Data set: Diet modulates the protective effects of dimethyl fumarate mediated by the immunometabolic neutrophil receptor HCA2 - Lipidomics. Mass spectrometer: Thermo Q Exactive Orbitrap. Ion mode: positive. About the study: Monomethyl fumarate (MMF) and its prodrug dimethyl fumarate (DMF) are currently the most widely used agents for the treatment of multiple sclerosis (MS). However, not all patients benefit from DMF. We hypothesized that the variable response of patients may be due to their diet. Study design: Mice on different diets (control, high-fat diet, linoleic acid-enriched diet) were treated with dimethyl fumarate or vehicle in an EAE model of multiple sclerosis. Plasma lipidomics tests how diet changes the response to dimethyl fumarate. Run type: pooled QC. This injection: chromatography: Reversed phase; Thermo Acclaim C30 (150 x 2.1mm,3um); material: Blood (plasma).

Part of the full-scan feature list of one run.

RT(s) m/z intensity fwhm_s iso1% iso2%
891 1171.788 9.5e5 16 - -
891 872.731 8.9e5 19 53 -
891 815.769 8.7e5 13 - -
891 898.668 8.2e5 19 - -
891 1305.978 5.1e5 19 - -
894 1506.899 9.5e6 16 92 45
894 732.589 3.2e6 16 45 -
894 971.640 2.8e6 28 45 -
894 591.570 1.5e6 16 29 -
894 1182.272 9.8e5 13 175 -
894 1636.324 9.5e5 16 - -
894 1468.920 6.9e5 10 - -
894 602.587 5.1e5 13 - -
894 1053.642 3.7e5 22 - -
894 766.607 3.4e5 31 - -
894 970.724 3.4e5 22 - -
894 781.557 2.9e5 39 - -
894 833.586 2.3e5 50 - -
897 1039.627 1.4e6 25 46 -
897 794.642 1.1e6 41 - -
897 890.662 1.0e6 12 66 -
897 1603.308 6.9e5 15 - -
897 655.570 6.9e5 23 - -
897 1230.984 6.5e5 12 - -
897 1528.879 6.4e5 13 89 -
897 1482.214 6.0e5 16 - -
897 985.655 5.3e5 22 - -
897 754.571 5.0e5 13 - -
897 667.602 4.8e5 12 - -
897 664.587 4.3e5 26 - -
897 1175.604 3.7e5 37 - -
897 1484.226 3.5e5 18 - -
901 838.628 1.1e7 25 47 -
901 1625.285 2.1e6 19 81 31
901 994.724 2.0e6 12 72 -
901 864.644 1.2e6 18 38 -
901 1263.491 6.1e5 9 - -
901 1605.320 5.6e5 15 - -
901 854.603 2.9e5 21 - -
901 571.551 2.8e5 48 - -
901 830.601 2.1e5 18 - -
904 812.614 1.0e7 18 52 -
904 1622.329 4.2e6 12 114 60
904 842.662 4.0e6 25 55 17
904 1596.312 3.8e6 9 94 -
904 756.591 3.4e6 12 41 -
904 643.527 2.0e6 15 - -
904 880.601 1.6e6 18 55 -
904 906.617 1.6e6 23 56 16
904 819.694 1.4e6 15 57 -
904 1599.269 1.1e6 12 - -
904 1600.357 9.6e5 12 119 -
904 1431.187 9.4e5 9 - -
904 894.629 8.8e5 22 - -
904 616.563 8.5e5 12 44 -
904 867.608 6.7e5 15 60 43
904 1249.982 6.7e5 9 70 -
904 823.157 6.0e5 12 - -
904 1203.482 5.7e5 12 - -
904 1281.840 5.6e5 19 71 -
904 1610.302 4.1e5 12 - -
904 1217.482 4.0e5 12 - -
904 809.730 3.7e5 12 - -
904 1577.293 3.6e5 12 131 -
904 1607.286 2.9e5 15 - -
904 771.641 2.8e5 25 - -
904 1030.602 2.3e5 19 - -
904 870.634 2.2e5 15 - -
907 782.607 1.2e7 15 54 14
907 877.638 7.1e6 18 51 13
907 822.633 3.4e6 17 58 -
907 641.587 3.1e6 15 44 11
907 804.587 2.3e6 15 57 -
907 945.626 1.7e6 20 62 15
907 826.569 1.3e6 12 48 26
907 1013.613 1.1e6 15 60 20
907 1574.330 1.0e6 12 109 56
907 1569.271 9.9e5 12 114 -
907 825.622 9.6e5 12 61 -
907 750.576 7.2e5 15 45 -
907 1081.599 6.8e5 19 61 -
907 854.667 6.4e5 12 62 -
907 1591.249 6.4e5 9 - -
907 670.635 6.3e5 12 - -
907 810.154 5.7e5 12 - -
907 894.559 5.0e5 12 - -
907 769.656 4.6e5 15 - -
907 778.573 4.1e5 12 - -
907 962.543 3.8e5 12 - -
907 601.516 3.7e5 12 - -
907 1618.268 3.7e5 31 - -
907 1027.630 3.6e5 15 - -
907 659.606 3.4e5 12 - -
907 959.642 3.3e5 15 - -
907 935.593 3.3e5 23 - -
907 1095.618 2.9e5 17 - -
907 800.553 2.4e5 15 - -
907 846.718 2.3e5 15 - -
910 1619.328 5.0e6 11 106 61
910 654.566 1.4e6 27 - -
910 861.686 5.2e5 16 - -
910 1012.737 4.5e5 11 - -
910 1149.591 3.3e5 22 57 -
910 1003.584 2.5e5 17 - -
913 810.683 1.2e7 10 58 18
913 630.619 9.0e6 13 47 12
913 668.595 3.8e6 11 48 13
913 892.680 3.1e6 19 59 19
913 1642.339 2.7e6 11 105 62
913 659.522 2.1e6 23 49 11
913 839.699 1.9e6 19 52 14
913 628.603 1.7e6 11 50 -
913 612.608 1.5e6 13 47 -
913 669.543 1.4e6 13 47 -
913 646.613 9.3e5 11 - -
913 900.651 8.6e5 10 62 -
913 1633.307 6.2e5 14 - -
913 914.661 6.0e5 16 62 -
913 890.622 5.8e5 13 25 -
913 648.629 5.1e5 10 45 -
913 1469.197 3.2e5 8 - -
913 1688.314 2.9e5 11 - -
913 836.616 2.7e5 27 60 -
913 862.669 2.4e5 20 53 -
916 685.538 2.4e6 13 53 14
916 680.583 1.7e6 13 39 10
916 1036.626 4.2e5 10 48 -
916 774.602 3.3e5 14 54 -
916 519.441 2.9e5 10 - -
916 701.513 2.7e5 10 - -
916 974.606 2.7e5 22 45 -
918 1217.824 4.9e5 10 66 -
918 1195.842 4.1e5 10 65 -
920 996.743 1.9e6 11 65 23
920 1018.726 2.6e5 11 76 -
922 529.462 4.3e6 12 36 7
922 555.581 4.5e5 12 - -
922 920.711 2.4e5 12 - -
924 766.657 1.0e7 13 51 15
924 784.668 8.3e6 13 53 16
924 758.607 5.2e6 13 48 9
924 604.603 4.4e6 13 43 11
924 671.523 3.1e6 12 43 10
924 666.568 2.0e6 12 43 9
924 617.588 1.6e6 13 47 -
924 569.455 1.2e6 12 41 -
924 780.590 1.1e6 15 53 -
924 586.593 7.8e5 13 42 -
924 802.572 7.4e5 13 43 -
924 545.457 7.0e5 10 - -
924 473.399 6.0e5 12 36 -
924 874.634 5.4e5 13 51 -
924 1593.319 4.6e5 10 - -
924 546.462 4.2e5 10 - -
924 602.588 3.8e5 10 - -
924 870.558 3.3e5 13 64 -
924 1010.613 3.1e5 10 56 -
924 938.547 2.6e5 10 - -
924 622.614 2.6e5 14 56 -
924 687.497 2.5e5 10 - -
927 970.727 3.0e6 10 59 22
927 888.646 8.2e5 14 56 -
927 992.709 5.6e5 10 58 -
927 620.598 2.4e5 13 - -
927 956.634 2.2e5 16 60 -
930 836.670 7.9e6 16 50 28
930 906.261 4.9e6 10 90 74
930 866.664 4.4e6 16 62 -
930 868.679 3.1e6 23 50 14
930 850.669 2.5e6 19 53 -
930 654.641 6.7e5 11 52 -
930 890.661 5.5e5 18 - -
930 872.652 4.7e5 16 56 -
930 695.559 4.6e5 13 52 -
930 669.621 3.5e5 13 58 -
933 903.656 2.5e6 16 54 -
933 1040.634 4.0e5 16 57 28
933 864.686 4.0e5 20 51 -
933 813.766 3.4e5 16 55 -
933 973.657 3.0e5 19 45 -
933 1175.607 2.6e5 18 66 -
933 1108.622 2.6e5 18 - -
935 647.520 1.2e6 13 46 9
935 827.672 8.9e5 13 28 -
935 642.567 5.4e5 10 38 -
935 900.686 3.8e5 19 64 -
937 750.409 3.5e5 18 52 49
938 935.733 1.1e6 13 62 25
938 1079.901 3.5e5 7 74 40
938 685.438 3.2e5 20 46 -
938 711.555 2.9e5 15 48 -
938 794.608 2.2e5 13 45 -
940 1498.938 7.2e5 11 88 45
940 1520.920 4.4e5 11 95 47
940 1515.966 3.5e5 9 83 45
940 618.580 3.1e5 11 44 -
944 688.623 2.4e6 14 46 12
944 666.641 2.1e6 12 47 13
944 849.685 1.2e6 18 - -
944 808.623 1.0e6 21 48 -
